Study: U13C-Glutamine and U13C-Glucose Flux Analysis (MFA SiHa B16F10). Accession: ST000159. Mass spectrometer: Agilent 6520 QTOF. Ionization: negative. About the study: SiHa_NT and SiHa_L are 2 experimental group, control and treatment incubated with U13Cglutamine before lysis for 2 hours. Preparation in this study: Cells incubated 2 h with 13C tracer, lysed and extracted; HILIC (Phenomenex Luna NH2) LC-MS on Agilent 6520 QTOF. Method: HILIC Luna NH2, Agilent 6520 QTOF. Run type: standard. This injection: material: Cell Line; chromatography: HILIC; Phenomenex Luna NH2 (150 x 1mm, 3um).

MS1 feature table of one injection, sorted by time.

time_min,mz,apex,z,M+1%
15.60,430.251,1.0e3,-,-
15.60,340.990,1.0e3,-,-
15.61,476.291,1.1e3,-,-
15.61,699.390,1.1e3,-,-
15.61,398.864,1.0e3,-,-
15.61,232.068,9.4e2,-,-
15.65,283.268,1.4e3,-,-
15.65,418.240,1.4e3,-,-
15.65,306.151,1.0e3,-,-
15.66,289.065,2.0e3,-,-
15.66,375.183,1.4e3,-,-
15.66,463.273,1.4e3,-,-
15.66,461.277,1.4e3,-,-
15.66,433.270,1.3e3,-,-
15.66,280.985,9.4e2,-,-
15.68,306.078,1.9e3,-,-
15.68,438.971,1.6e3,-,-
15.68,173.080,1.3e3,-,-
15.68,477.288,1.1e3,-,-
15.70,330.993,2.2e3,-,-
15.70,351.186,1.9e3,-,-
15.70,329.202,1.7e3,-,-
15.70,214.918,1.7e3,-,-
15.70,357.227,1.4e3,-,-
15.70,403.210,1.4e3,-,-
15.70,133.001,1.3e3,-,-
15.70,437.976,1.1e3,-,-
15.70,344.214,1.0e3,-,-
15.70,356.999,9.8e2,-,-
15.70,380.979,9.4e2,-,-
15.71,473.288,2.0e3,-,-
15.71,489.290,1.4e3,-,-
15.71,433.279,1.2e3,-,-
15.71,388.974,1.1e3,-,-
15.73,361.193,2.1e3,-,-
15.73,377.194,1.6e3,-,-
15.73,448.266,1.6e3,-,-
15.73,491.289,1.4e3,-,-
15.73,375.189,1.3e3,-,-
15.73,235.112,1.1e3,-,-
15.73,339.034,1.1e3,-,-
15.73,270.941,9.9e2,-,-
15.75,186.978,1.6e3,-,-
15.75,329.208,1.6e3,-,-
15.75,210.934,1.5e3,-,-
15.75,157.127,1.2e3,-,-
15.75,446.262,1.1e3,-,-
15.75,304.068,1.0e3,-,-
15.75,389.204,9.9e2,-,-
15.76,265.007,1.9e3,-,-
15.76,289.067,1.7e3,-,-
15.76,273.012,1.0e3,-,-
15.76,372.868,9.3e2,-,-
15.76,287.914,9.3e2,-,-
15.78,274.884,2.1e3,-,-
15.78,272.888,1.1e3,-,-
15.80,447.273,1.6e3,-,-
15.80,449.282,1.1e3,-,-
15.80,699.391,1.0e3,-,-
15.81,146.032,1.7e3,-,-
15.81,291.103,1.2e3,-,-
15.81,202.058,1.2e3,-,-
15.81,299.225,1.2e3,-,-
15.81,340.986,1.0e3,-,-
15.81,353.149,1.0e3,-,-
15.83,514.950,1.9e3,-,-
15.83,288.972,1.1e3,-,-
15.83,405.225,1.0e3,-,-
15.83,209.072,9.3e2,-,-
15.85,194.940,2.0e3,-,-
15.85,338.972,1.1e3,-,-
15.85,327.025,9.6e2,-,-
15.86,461.289,1.7e3,-,-
15.86,983.002,1.4e3,-,-
15.86,438.966,1.2e3,-,-
15.88,412.829,1.7e3,-,-
15.90,330.997,1.8e3,-,-
15.90,304.171,1.3e3,-,-
15.90,405.218,1.1e3,-,-
15.90,287.919,9.9e2,-,-
15.90,390.970,9.4e2,-,-
15.91,334.148,1.5e3,-,-
15.91,325.174,1.1e3,-,-
15.91,133.005,1.1e3,-,-
15.91,446.267,9.5e2,-,-
15.91,273.016,9.5e2,-,-
15.93,289.065,2.1e3,-,-
15.93,337.902,2.0e3,-,-
15.93,210.933,1.6e3,-,-
15.93,255.235,1.5e3,-,-
15.93,196.909,1.4e3,-,-
15.93,398.866,1.2e3,-,-
15.95,312.903,1.3e3,-,-
15.95,270.946,1.2e3,-,-
15.95,320.163,1.1e3,-,-
15.96,404.234,1.6e3,-,-
15.96,137.940,1.4e3,-,-
15.96,414.876,1.2e3,-,-
15.98,418.249,1.4e3,-,-
15.98,345.013,1.2e3,-,-
15.98,175.166,9.8e2,-,-
16.00,430.838,1.6e3,1,36
16.00,291.108,1.4e3,-,-
16.00,272.887,1.3e3,-,-
16.00,519.327,1.2e3,-,-
16.01,255.237,1.6e3,-,-
16.01,93.038,1.0e3,-,-
16.01,371.869,1.0e3,-,-
16.03,335.906,2.0e3,-,-
16.03,155.065,1.0e3,-,-
16.03,304.065,1.0e3,-,-
16.03,256.963,9.8e2,-,-
16.03,112.940,9.3e2,-,-
16.05,187.100,1.3e3,-,-
16.05,345.017,1.0e3,-,-
16.06,194.939,2.2e3,-,-
16.06,233.049,1.9e3,-,-
16.06,261.131,1.8e3,-,-
16.06,412.826,1.3e3,-,-
16.06,456.835,1.1e3,-,-
16.06,395.873,1.1e3,-,-
16.06,247.118,1.1e3,-,-
16.06,476.839,9.6e2,-,-
16.08,491.299,1.3e3,-,-
16.08,397.868,1.2e3,-,-
16.08,320.169,1.1e3,-,-
16.08,249.094,1.0e3,-,-
16.10,534.811,1.7e3,1,45
16.10,331.000,1.5e3,-,-
16.10,489.293,1.4e3,1,52
16.10,247.055,1.3e3,-,-
16.11,318.152,2.2e3,-,-
16.11,475.303,1.9e3,-,-
16.11,463.275,1.5e3,-,-
16.11,338.899,1.4e3,-,-
16.11,217.107,1.2e3,-,-
16.11,476.298,9.8e2,-,-
16.13,173.080,2.0e3,-,-
16.13,405.166,1.3e3,-,-
16.13,161.048,1.2e3,-,-
16.13,130.997,1.0e3,-,-
16.15,186.977,1.5e3,-,-
16.16,73.033,1.5e3,-,-
16.18,283.267,1.6e3,-,-
16.18,147.034,1.6e3,-,-
16.18,430.254,1.1e3,-,-
16.18,462.938,1.0e3,-,-
16.18,320.164,9.6e2,-,-
16.18,191.057,9.5e2,-,-
16.20,238.984,1.8e3,-,-
16.20,377.193,1.2e3,-,-
16.20,623.372,9.5e2,1,53
16.20,176.932,9.3e2,-,-
16.21,433.286,1.3e3,-,-
16.21,449.287,1.2e3,-,-
16.21,459.312,1.2e3,-,-
16.23,139.002,1.2e3,-,-
16.23,446.266,9.9e2,-,-
16.23,143.109,9.8e2,-,-
16.25,135.021,1.7e3,-,-
16.25,116.010,1.3e3,-,-
16.26,233.053,1.3e3,-,-
16.28,235.994,1.9e3,-,-
16.30,291.107,1.1e3,-,-
16.30,138.997,1.1e3,-,-
16.30,188.983,1.1e3,-,-
16.30,712.139,1.0e3,-,-
16.31,208.072,2.3e3,-,-
16.31,585.077,2.1e3,1,21
16.31,147.031,1.5e3,-,-
16.31,275.024,1.5e3,-,-
16.33,696.134,1.5e3,-,-
16.33,150.936,9.4e2,-,-
16.38,698.124,2.3e3,1,32
16.38,982.998,1.5e3,-,-
16.38,543.073,1.3e3,1,33
16.40,678.099,1.1e3,-,-
16.41,195.036,1.1e3,-,-
16.43,208.073,2.0e3,-,-
16.43,352.866,1.1e3,-,-
16.45,237.991,1.9e3,-,-
16.45,386.970,1.3e3,-,-
16.46,462.946,2.3e3,-,-
16.46,782.134,1.6e3,1,26
16.46,433.275,9.4e2,-,-
16.48,147.030,1.3e3,-,-
16.48,235.112,1.1e3,-,-
16.50,313.975,2.0e3,-,-
16.50,356.885,1.6e3,-,-
16.50,353.882,1.4e3,-,-
16.50,354.878,1.2e3,-,-
16.51,434.861,1.0e3,-,-
16.53,315.969,1.4e3,-,-
16.53,350.886,1.3e3,-,-
16.53,367.081,1.2e3,-,-
16.53,265.013,1.2e3,-,-
16.53,267.033,9.3e2,-,-
16.55,264.010,1.6e3,-,-
16.55,234.919,1.5e3,-,-
16.55,423.074,1.0e3,-,-
